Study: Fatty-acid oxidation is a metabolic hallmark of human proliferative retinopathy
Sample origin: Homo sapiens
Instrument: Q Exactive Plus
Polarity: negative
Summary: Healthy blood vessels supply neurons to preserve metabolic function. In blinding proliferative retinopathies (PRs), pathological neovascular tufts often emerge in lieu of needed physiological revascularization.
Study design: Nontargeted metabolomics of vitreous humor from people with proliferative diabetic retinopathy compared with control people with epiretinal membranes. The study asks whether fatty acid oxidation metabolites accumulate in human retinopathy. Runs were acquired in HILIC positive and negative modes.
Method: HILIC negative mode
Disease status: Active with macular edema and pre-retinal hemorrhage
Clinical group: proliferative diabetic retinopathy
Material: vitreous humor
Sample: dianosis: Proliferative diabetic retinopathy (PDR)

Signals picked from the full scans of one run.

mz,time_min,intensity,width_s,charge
101.024,1.75,6.6e6,2,-
89.024,1.75,1.9e7,2,-
131.035,1.75,2.5e6,3,-
101.024,1.77,9.2e6,1,-
108.996,1.77,2.7e6,6,-
89.024,1.78,3.4e7,3,-
131.035,1.79,3.7e6,2,-
71.014,1.80,1.0e7,3,-
85.029,1.81,4.0e6,3,-
113.024,1.84,3.2e7,4,-
85.029,1.84,5.7e6,2,-
89.024,1.85,5.7e7,1,-
101.024,1.85,2.4e7,4,-
131.035,1.86,8.3e6,4,-
71.014,1.88,2.4e7,1,-
131.035,1.88,1.0e7,1,-
89.024,1.88,8.0e7,3,-
141.017,1.89,1.2e7,2,-
85.029,1.89,8.0e6,3,-
101.024,1.89,3.6e7,2,-
141.017,1.90,1.1e7,1,-
125.024,1.91,3.0e6,4,-
102.028,1.92,2.1e6,5,-
179.063,1.92,1.9e6,12,-
89.024,1.94,1.1e8,3,-
101.024,1.94,4.6e7,3,-
131.035,1.94,1.4e7,3,-
83.014,1.94,2.1e6,2,-
107.035,1.95,3.6e6,7,-
85.029,1.96,1.2e7,4,-
95.014,1.96,6.1e6,2,-
89.024,1.97,1.2e8,2,-
101.024,1.98,5.8e7,2,-
83.014,1.98,2.7e6,2,1
131.035,1.99,1.7e7,3,-
239.077,1.99,1.6e7,14,-
125.024,1.99,4.4e6,4,-
73.029,1.99,2.0e6,7,-
101.024,2.00,6.0e7,2,-
131.035,2.00,2.0e7,8,-
359.120,2.00,1.9e7,14,1
180.060,2.00,1.8e7,16,1
149.046,2.00,1.2e7,16,-
107.035,2.01,4.6e6,9,-
119.035,2.02,6.9e7,16,1
73.029,2.02,2.1e6,8,-
179.056,2.02,2.7e8,11,-
89.024,2.02,1.4e8,3,1
113.024,2.02,8.3e7,16,1
161.046,2.02,6.3e7,15,1
143.035,2.02,4.3e7,16,1
85.029,2.02,1.5e7,4,-
87.009,2.02,1.0e7,15,1
95.014,2.02,7.0e6,4,-
181.060,2.02,3.3e6,7,-
83.014,2.02,3.1e6,4,-
102.028,2.02,2.7e6,10,-
71.014,2.02,4.3e7,6,1
125.024,2.04,5.1e6,4,-
384.068,2.04,1.7e6,17,-
89.024,2.06,1.4e8,2,-
83.014,2.06,2.9e6,2,-
179.056,2.06,2.5e8,5,-
101.024,2.06,6.1e7,3,-
114.028,2.06,4.4e6,1,-
101.024,2.08,5.1e7,2,-
401.076,2.08,1.6e7,17,1
383.065,2.08,1.1e7,19,-
141.017,2.08,1.1e7,7,-
114.028,2.09,3.9e6,2,-
89.024,2.11,9.5e7,2,-
141.017,2.11,1.1e7,2,-
194.082,2.11,2.6e6,16,-
366.109,2.11,2.2e6,24,-
141.017,2.13,1.1e7,1,-
217.030,2.13,6.8e6,29,-
71.014,2.13,2.3e7,4,-
367.106,2.13,8.7e6,23,1
215.033,2.14,1.9e7,29,-
131.035,2.14,9.2e6,3,-
89.024,2.15,4.7e7,1,-
108.996,2.16,2.2e6,4,-
87.009,2.17,2.7e6,1,-
243.062,2.18,7.9e6,7,1
94.981,2.23,2.0e6,4,-
94.981,2.28,2.5e6,2,-
89.024,2.38,3.8e6,1,-
94.981,2.38,3.0e6,7,-
154.947,2.40,3.0e6,11,-
108.996,2.41,4.4e6,14,-
94.981,2.43,3.1e6,2,-
94.981,2.44,2.9e6,1,-
89.024,2.46,3.3e6,3,-
108.996,2.46,4.4e6,3,-
76.970,2.46,1.7e6,10,-
130.087,2.49,4.1e7,9,1
89.024,2.49,3.0e6,2,-
131.091,2.51,1.9e6,4,-
108.996,2.52,4.3e6,3,-
94.981,2.52,3.2e6,6,-
